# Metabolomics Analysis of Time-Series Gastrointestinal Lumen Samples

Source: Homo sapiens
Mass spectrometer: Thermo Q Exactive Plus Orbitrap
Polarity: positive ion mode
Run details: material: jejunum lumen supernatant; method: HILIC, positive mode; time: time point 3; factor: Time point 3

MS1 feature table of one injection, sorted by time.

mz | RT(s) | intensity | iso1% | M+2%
214.031 | 18 | 6.3e5 | - | -
60.045 | 20 | 8.1e5 | - | -
101.079 | 20 | 6.7e5 | - | -
123.100 | 20 | 8.3e5 | - | -
124.087 | 20 | 2.8e5 | - | -
74.097 | 21 | 2.6e6 | - | -
88.112 | 21 | 9.4e5 | - | -
214.144 | 21 | 3.9e5 | - | -
77.039 | 21 | 1.7e6 | 9 | -
214.151 | 22 | 4.0e5 | - | -
102.128 | 22 | 1.3e6 | - | -
74.097 | 22 | 2.3e6 | - | -
214.035 | 22 | 4.9e5 | - | -
101.079 | 23 | 6.6e5 | - | -
74.097 | 24 | 2.5e6 | - | -
102.128 | 24 | 1.4e6 | - | -
77.039 | 25 | 1.7e6 | - | -
74.096 | 25 | 2.5e6 | - | -
214.150 | 26 | 4.7e5 | - | -
74.097 | 26 | 2.6e6 | - | -
74.097 | 27 | 2.5e6 | - | -
61.040 | 28 | 6.0e5 | - | -
198.177 | 28 | 2.5e5 | - | -
77.039 | 29 | 1.8e6 | 7 | -
74.097 | 30 | 2.5e6 | - | -
101.079 | 30 | 6.1e5 | - | -
77.039 | 30 | 1.6e6 | - | -
60.045 | 30 | 9.1e5 | - | -
88.112 | 30 | 8.6e5 | - | -
102.128 | 30 | 1.4e6 | - | -
123.100 | 30 | 9.1e5 | - | -
60.045 | 31 | 8.5e5 | - | -
61.040 | 31 | 5.4e5 | - | -
141.001 | 32 | 2.6e6 | 7 | -
74.097 | 32 | 2.5e6 | 6 | -
102.128 | 32 | 1.3e6 | - | -
60.045 | 32 | 8.9e5 | - | -
124.087 | 32 | 3.3e5 | - | -
88.112 | 33 | 8.4e5 | - | -
74.097 | 33 | 2.4e6 | - | -
77.039 | 33 | 1.8e6 | - | -
135.102 | 33 | 7.3e5 | 5 | -
214.144 | 34 | 4.7e5 | - | -
102.128 | 34 | 1.3e6 | - | -
61.040 | 35 | 5.2e5 | - | -
77.039 | 35 | 1.7e6 | - | -
214.147 | 35 | 6.3e5 | - | -
163.133 | 36 | 1.2e6 | - | -
74.097 | 36 | 2.5e6 | - | -
101.079 | 36 | 6.1e5 | - | -
123.100 | 37 | 8.6e5 | - | -
61.040 | 37 | 5.6e5 | - | -
92.037 | 37 | 3.4e5 | - | -
102.128 | 37 | 1.3e6 | - | -
77.039 | 38 | 1.6e6 | - | -
102.128 | 38 | 1.3e6 | - | -
88.112 | 38 | 9.1e5 | - | -
77.039 | 39 | 1.6e6 | - | -
102.128 | 40 | 1.3e6 | - | -
60.045 | 40 | 8.9e5 | - | -
77.039 | 41 | 1.8e6 | - | -
214.145 | 41 | 5.5e5 | - | -
102.128 | 41 | 1.4e6 | - | -
101.079 | 42 | 6.1e5 | - | -
123.100 | 42 | 8.6e5 | - | -
198.177 | 42 | 2.5e5 | - | -
61.040 | 43 | 6.1e5 | - | -
74.097 | 43 | 2.6e6 | - | -
123.100 | 43 | 7.5e5 | - | -
214.030 | 43 | 3.8e5 | - | -
102.128 | 44 | 1.3e6 | - | -
101.079 | 44 | 6.0e5 | - | -
74.097 | 44 | 2.4e6 | - | -
74.097 | 45 | 2.3e6 | - | -
214.150 | 45 | 5.5e5 | - | -
88.112 | 45 | 9.2e5 | - | -
61.040 | 45 | 5.5e5 | - | -
102.128 | 45 | 1.3e6 | - | -
74.097 | 45 | 2.4e6 | - | -
77.039 | 46 | 1.8e6 | 9 | -
141.001 | 46 | 2.7e6 | - | -
214.033 | 46 | 6.4e5 | 12 | -
101.079 | 47 | 6.1e5 | - | -
163.133 | 48 | 1.1e6 | - | -
60.045 | 48 | 8.8e5 | 4 | -
123.100 | 48 | 7.2e5 | - | -
102.128 | 48 | 1.4e6 | 8 | -
84.064 | 49 | 2.7e5 | - | -
77.039 | 49 | 1.7e6 | - | -
77.039 | 50 | 1.7e6 | - | -
214.152 | 50 | 2.4e5 | - | -
92.037 | 51 | 3.6e5 | - | -
74.097 | 51 | 2.4e6 | - | -
61.040 | 52 | 5.8e5 | - | -
102.128 | 52 | 1.4e6 | - | -
491.293 | 52 | 5.1e5 | 34 | -
536.351 | 52 | 2.4e5 | 33 | -
101.079 | 53 | 6.5e5 | - | -
214.036 | 53 | 4.9e5 | 7 | -
101.079 | 54 | 6.6e5 | - | -
102.128 | 54 | 1.3e6 | - | -
77.039 | 55 | 1.7e6 | 7 | -
111.092 | 55 | 2.6e5 | - | -
141.001 | 55 | 2.5e6 | - | -
74.097 | 55 | 2.4e6 | - | -
60.045 | 55 | 8.3e5 | - | -
214.146 | 55 | 6.2e5 | - | -
628.552 | 56 | 2.4e5 | - | -
647.460 | 56 | 1.7e6 | 45 | -
610.185 | 56 | 5.8e5 | 62 | 44
684.204 | 56 | 5.5e5 | 52 | 32
685.437 | 57 | 2.6e5 | 52 | -
88.112 | 57 | 8.1e5 | - | -
447.348 | 57 | 5.9e5 | 32 | -
492.405 | 57 | 2.6e5 | - | -
436.343 | 58 | 2.1e6 | 26 | -
371.316 | 58 | 5.2e5 | - | -
518.370 | 58 | 4.6e5 | - | -
416.374 | 58 | 2.9e5 | - | -
546.401 | 58 | 2.4e5 | 34 | -
425.018 | 58 | 2.4e5 | - | -
474.379 | 58 | 2.4e5 | 40 | -
403.233 | 58 | 3.6e5 | - | -
407.270 | 59 | 2.5e5 | - | -
379.239 | 59 | 2.4e5 | - | -
279.160 | 59 | 1.5e6 | 16 | -
149.024 | 59 | 1.1e6 | 9 | -
324.218 | 59 | 5.3e5 | - | -
358.296 | 59 | 2.5e5 | - | -
269.248 | 59 | 5.9e5 | 20 | -
214.036 | 59 | 3.6e5 | - | -
286.275 | 59 | 3.0e5 | - | -
219.196 | 60 | 1.1e6 | 13 | -
236.222 | 60 | 8.3e5 | - | -
227.201 | 60 | 8.2e5 | 18 | -
302.233 | 60 | 5.8e5 | - | -
330.265 | 60 | 4.6e5 | - | -
115.076 | 60 | 3.6e5 | - | -
74.097 | 60 | 2.2e6 | - | -
304.176 | 60 | 1.7e6 | - | -
267.173 | 60 | 1.6e6 | 11 | -
113.060 | 60 | 8.0e5 | - | -
98.984 | 60 | 3.4e5 | - | -
290.197 | 60 | 3.2e5 | - | -
320.207 | 60 | 3.2e5 | - | -
291.233 | 60 | 2.9e5 | - | -
292.176 | 61 | 1.4e6 | - | -
102.128 | 61 | 1.2e6 | - | -
269.129 | 61 | 7.5e5 | 20 | -
531.198 | 61 | 6.8e5 | 21 | -
215.128 | 61 | 4.2e5 | - | -
253.181 | 61 | 3.4e5 | - | -
276.145 | 61 | 3.3e5 | - | -
237.186 | 61 | 3.0e5 | - | -
348.275 | 61 | 2.8e5 | - | -
265.217 | 61 | 2.5e5 | - | -
368.280 | 61 | 2.5e5 | - | -
123.117 | 61 | 1.7e6 | - | -
332.161 | 61 | 1.7e6 | 15 | -
457.161 | 61 | 1.0e6 | 24 | -
82.286 | 61 | 1.0e6 | - | -
306.301 | 61 | 8.9e5 | - | -
289.274 | 61 | 7.5e5 | - | -
659.272 | 61 | 6.3e5 | 45 | -
82.287 | 61 | 6.2e5 | - | -
161.071 | 61 | 5.6e5 | - | -
278.160 | 61 | 5.1e5 | - | -
340.249 | 61 | 3.5e5 | - | -
567.144 | 61 | 2.9e5 | - | -
380.117 | 62 | 2.1e6 | 17 | -
326.270 | 62 | 1.9e6 | 22 | -
506.230 | 62 | 9.5e5 | 27 | -
666.485 | 62 | 7.3e5 | 50 | -
287.103 | 62 | 6.4e5 | - | -
675.267 | 62 | 5.4e5 | 48 | -
320.244 | 62 | 5.1e5 | - | -
277.129 | 62 | 4.4e5 | - | -
366.374 | 62 | 3.9e5 | - | -
333.207 | 62 | 3.2e5 | - | -
171.102 | 62 | 3.1e5 | - | -
183.102 | 62 | 2.6e5 | - | -
300.160 | 62 | 2.6e5 | - | -
275.259 | 62 | 2.5e5 | - | -
245.093 | 62 | 2.4e5 | - | -
223.170 | 62 | 2.4e5 | - | -
352.086 | 62 | 2.3e5 | - | -
208.170 | 62 | 2.3e6 | - | -
209.154 | 62 | 1.8e6 | 14 | -
431.385 | 62 | 1.5e6 | 27 | -
336.327 | 62 | 9.2e5 | 24 | -
191.143 | 62 | 7.4e5 | - | -
384.311 | 62 | 6.3e5 | - | -
360.156 | 62 | 6.3e5 | - | -
173.133 | 62 | 5.9e5 | - | -
254.212 | 62 | 5.8e5 | - | -
84.584 | 62 | 4.4e5 | - | -
292.285 | 62 | 3.9e5 | - | -
163.148 | 62 | 3.9e5 | - | -
343.130 | 62 | 3.7e5 | - | -
107.070 | 62 | 3.4e5 | - | -
